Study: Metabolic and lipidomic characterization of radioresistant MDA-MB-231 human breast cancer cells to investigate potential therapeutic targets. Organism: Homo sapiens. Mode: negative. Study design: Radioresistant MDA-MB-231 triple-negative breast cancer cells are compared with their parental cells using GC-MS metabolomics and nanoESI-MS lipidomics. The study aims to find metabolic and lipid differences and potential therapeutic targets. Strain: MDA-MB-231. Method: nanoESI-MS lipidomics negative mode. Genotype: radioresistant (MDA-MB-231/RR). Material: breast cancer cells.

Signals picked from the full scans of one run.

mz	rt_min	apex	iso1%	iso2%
596.2	0.58	5.9e3	-	-
750.6	0.58	4.6e3	45	-
640.1	0.58	2.9e3	-	-
745.5	0.58	2.9e3	-	-
600.4	0.58	2.8e3	-	-
819.5	0.58	5.7e3	-	-
596.2	0.58	5.2e3	-	-
639.6	0.58	3.1e3	-	-
1084.3	0.58	3.0e3	62	-
552.4	0.58	2.7e3	-	-
745.7	0.58	2.7e3	-	-
1060.4	0.58	2.6e3	-	-
812.5	0.58	2.5e3	-	-
808.6	0.58	6.7e3	-	-
612.2	0.58	6.2e3	-	-
607.8	0.58	6.1e3	-	-
806.7	0.58	5.3e3	-	-
592.1	0.58	5.1e3	-	-
550.1	0.58	4.1e3	-	-
774.3	0.58	3.6e3	-	-
783.3	0.58	3.0e3	-	-
510.2	0.58	3.0e3	-	-
749.5	0.58	2.8e3	-	-
742.5	0.58	2.6e3	-	-
577.6	0.59	4.1e3	-	-
749.7	0.59	3.9e3	-	-
551.1	0.59	3.8e3	-	-
833.3	0.59	3.5e3	-	-
888.7	0.59	3.4e3	-	-
831.9	0.59	3.2e3	-	-
693.6	0.59	3.2e3	-	-
533.4	0.59	2.8e3	-	-
533.8	0.59	2.7e3	-	-
641.2	0.59	2.5e3	-	-
1040.5	0.59	3.9e3	-	-
634.0	0.59	3.6e3	-	-
744.6	0.59	3.3e3	-	-
818.1	0.59	3.7e3	-	-
1038.8	0.59	3.6e3	-	-
805.9	0.59	3.6e3	-	-
844.4	0.59	2.7e3	77	-
1061.1	0.59	2.7e3	-	-
591.6	0.59	2.6e3	-	-
539.1	0.59	6.7e3	-	-
595.2	0.59	5.3e3	-	-
718.7	0.59	4.9e3	-	-
579.8	0.59	3.1e3	-	-
579.6	0.59	3.0e3	-	-
773.5	0.59	2.8e3	-	-
641.9	0.59	2.7e3	-	-
789.3	0.59	6.7e3	-	-
509.4	0.59	4.5e3	-	-
631.2	0.59	4.0e3	-	-
1040.5	0.59	3.2e3	-	-
510.0	0.59	3.2e3	-	-
666.0	0.59	2.9e3	-	-
1085.0	0.59	2.5e3	-	-
578.1	0.60	6.6e3	-	-
1062.9	0.60	2.5e3	-	-
613.3	0.60	4.4e3	-	-
750.6	0.60	4.0e3	-	-
767.5	0.60	2.8e3	-	-
549.1	0.60	2.7e3	-	-
767.7	0.60	2.6e3	-	-
616.0	0.60	5.8e3	-	-
509.0	0.60	5.3e3	-	-
558.4	0.60	4.5e3	-	-
539.4	0.60	4.4e3	-	-
615.1	0.60	3.2e3	-	-
791.4	0.60	2.6e3	-	-
582.1	0.60	5.8e3	-	-
1066.0	0.60	3.8e3	-	-
722.6	0.60	3.5e3	50	-
721.7	0.60	3.2e3	-	-
864.5	0.60	3.1e3	-	-
832.2	0.60	2.8e3	-	-
1086.2	0.60	2.6e3	-	-
606.5	0.60	5.3e3	-	-
1039.4	0.60	3.4e3	-	-
1067.8	0.60	3.1e3	-	-
642.0	0.60	3.0e3	-	-
861.6	0.60	2.9e3	-	-
746.5	0.60	2.7e3	-	-
693.5	0.60	2.5e3	-	-
590.0	0.61	5.5e3	-	-
559.4	0.61	5.1e3	-	-
540.2	0.61	3.7e3	-	-
835.3	0.61	3.6e3	-	-
1039.8	0.61	3.2e3	-	-
634.0	0.61	3.2e3	-	-
616.8	0.61	2.8e3	-	-
567.7	0.61	2.8e3	-	-
626.0	0.61	2.7e3	-	-
761.6	0.61	4.9e3	-	-
719.6	0.61	3.7e3	-	-
1065.1	0.61	3.1e3	-	-
1088.0	0.61	2.7e3	-	-
561.3	0.61	6.6e3	-	-
604.1	0.61	2.5e3	-	-
508.4	0.61	2.9e3	-	-
